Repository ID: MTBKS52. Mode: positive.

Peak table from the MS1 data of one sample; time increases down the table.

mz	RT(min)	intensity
594.612	16.56	4.9e1
524.515	16.56	3.2e1
553.564	16.56	2.5e1
184.996	16.56	2.4e1
511.504	16.56	1.6e1
545.495	16.56	1.4e1
621.619	16.57	3.5e1
522.514	16.57	2.6e1
102.084	16.57	1.9e1
111.526	16.57	8.1e0
649.636	16.57	3.7e1
550.551	16.57	3.5e1
494.483	16.57	1.8e1
730.710	16.58	1.4e1
102.132	16.59	4.1e1
508.490	16.59	2.1e1
544.492	16.59	1.5e1
593.471	16.59	1.4e1
505.434	16.59	9.1e0
578.570	16.60	4.3e1
650.655	16.60	3.8e1
672.631	16.60	2.5e1
561.519	16.60	2.3e1
601.549	16.60	2.1e1
740.727	16.60	1.2e1
609.612	16.61	3.2e1
630.607	16.61	3.1e1
655.604	16.61	2.0e1
494.476	16.61	1.8e1
215.131	16.61	1.8e1
136.024	16.61	1.2e1
724.697	16.61	1.0e1
566.584	16.62	4.9e1
594.594	16.62	4.6e1
590.577	16.62	4.2e1
648.647	16.62	3.8e1
646.634	16.62	3.7e1
617.589	16.62	3.0e1
301.164	16.62	1.3e1
636.656	16.62	3.6e1
588.554	16.62	3.1e1
602.565	16.62	2.9e1
707.727	16.62	1.8e1
573.507	16.62	1.8e1
105.957	16.62	1.1e1
562.539	16.63	3.9e1
538.548	16.63	3.8e1
103.962	16.63	2.4e1
589.559	16.63	2.0e1
713.643	16.63	1.2e1
566.574	16.64	4.7e1
632.621	16.64	4.7e1
512.526	16.64	2.3e1
436.361	16.65	5.6e1
581.592	16.65	3.1e1
623.644	16.65	3.1e1
510.513	16.65	2.1e1
561.531	16.65	1.7e1
702.686	16.66	2.3e1
708.746	16.66	2.0e1
498.505	16.66	1.4e1
674.654	16.67	2.7e1
607.609	16.67	2.6e1
735.728	16.67	1.2e1
576.563	16.68	3.5e1
630.598	16.68	2.9e1
551.539	16.68	2.7e1
536.519	16.68	2.5e1
643.596	16.68	1.8e1
520.491	16.68	1.7e1
547.503	16.68	1.5e1
742.715	16.68	1.5e1
783.593	16.68	2.8e1
586.532	16.68	1.8e1
274.181	16.68	8.9e0
650.664	16.69	3.7e1
591.563	16.69	3.0e1
642.594	16.69	2.4e1
525.505	16.69	1.9e1
102.092	16.69	1.9e1
468.470	16.69	1.2e1
229.160	16.69	1.1e1
702.714	16.70	2.3e1
537.528	16.70	1.8e1
555.582	16.70	1.5e1
740.709	16.70	1.4e1
257.149	16.70	1.2e1
649.660	16.72	2.8e1
623.628	16.72	2.8e1
611.665	16.72	1.5e1
143.968	16.72	1.2e1
724.677	16.72	1.1e1
622.629	16.73	4.1e1
624.651	16.73	3.1e1
563.531	16.73	2.5e1
748.780	16.73	1.2e1
602.574	16.73	4.1e1
724.696	16.73	1.6e1
526.443	16.73	1.6e1
648.661	16.74	3.6e1
